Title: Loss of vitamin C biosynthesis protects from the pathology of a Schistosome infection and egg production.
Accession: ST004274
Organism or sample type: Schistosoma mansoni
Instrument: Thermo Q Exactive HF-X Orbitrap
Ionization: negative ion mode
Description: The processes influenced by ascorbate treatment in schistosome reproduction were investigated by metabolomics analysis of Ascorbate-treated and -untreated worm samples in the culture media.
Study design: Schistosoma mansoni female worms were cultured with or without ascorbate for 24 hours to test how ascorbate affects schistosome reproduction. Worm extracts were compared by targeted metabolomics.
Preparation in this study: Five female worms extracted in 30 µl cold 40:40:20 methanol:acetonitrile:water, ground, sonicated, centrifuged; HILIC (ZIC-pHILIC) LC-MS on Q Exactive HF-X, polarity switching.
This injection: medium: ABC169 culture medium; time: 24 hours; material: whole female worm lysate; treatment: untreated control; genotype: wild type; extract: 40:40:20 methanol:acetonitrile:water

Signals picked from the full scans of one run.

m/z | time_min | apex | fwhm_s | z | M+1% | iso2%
189.003 | 1.64 | 1.2e5 | 7 | - | - | -
171.078 | 1.64 | 1.2e5 | 15 | - | - | -
121.040 | 1.64 | 1.2e5 | 8 | - | - | -
213.124 | 1.64 | 1.0e5 | 10 | - | - | -
209.155 | 1.66 | 7.0e5 | 8 | - | - | -
445.200 | 1.66 | 3.2e5 | 9 | - | - | -
123.009 | 1.66 | 2.0e5 | 12 | - | - | -
508.340 | 1.66 | 1.8e5 | 7 | - | - | -
189.113 | 1.66 | 1.4e5 | 9 | - | - | -
389.291 | 1.66 | 1.3e5 | 16 | - | - | -
208.061 | 1.66 | 1.3e5 | 10 | - | - | -
214.988 | 1.66 | 1.1e5 | 10 | - | - | -
187.007 | 1.67 | 3.0e6 | 10 | - | - | -
241.217 | 1.67 | 2.2e6 | 34 | 1 | 19 | -
269.249 | 1.67 | 9.8e5 | 36 | - | - | -
167.144 | 1.67 | 6.7e5 | 8 | - | - | -
695.312 | 1.67 | 5.8e5 | 15 | - | - | -
142.051 | 1.67 | 5.6e5 | 19 | - | - | -
214.833 | 1.67 | 4.7e5 | 10 | - | - | -
165.092 | 1.67 | 2.7e5 | 8 | - | - | -
421.942 | 1.67 | 2.0e5 | 13 | - | - | -
123.056 | 1.67 | 1.8e5 | 11 | - | - | -
242.123 | 1.67 | 1.5e5 | 9 | - | - | -
236.093 | 1.67 | 1.4e5 | 16 | - | - | -
235.072 | 1.67 | 1.3e5 | 16 | - | - | -
221.067 | 1.67 | 1.3e5 | 11 | - | - | -
131.037 | 1.67 | 1.1e5 | 16 | - | - | -
88.040 | 1.69 | 1.9e6 | 30 | - | - | -
223.798 | 1.69 | 2.2e5 | 14 | - | - | -
135.050 | 1.69 | 2.1e5 | 23 | - | - | -
158.046 | 1.69 | 2.1e5 | 41 | - | - | -
168.836 | 1.69 | 2.1e5 | 14 | - | - | -
123.045 | 1.69 | 1.7e5 | 11 | - | - | -
201.125 | 1.69 | 1.5e5 | 10 | - | - | -
91.055 | 1.69 | 1.5e5 | 27 | - | - | -
391.285 | 1.69 | 1.3e5 | 11 | - | - | -
124.004 | 1.69 | 1.2e5 | 9 | - | - | -
846.622 | 1.69 | 1.1e5 | 11 | - | - | -
135.048 | 1.71 | 7.2e5 | 10 | - | - | -
133.006 | 1.71 | 4.6e5 | 19 | - | - | -
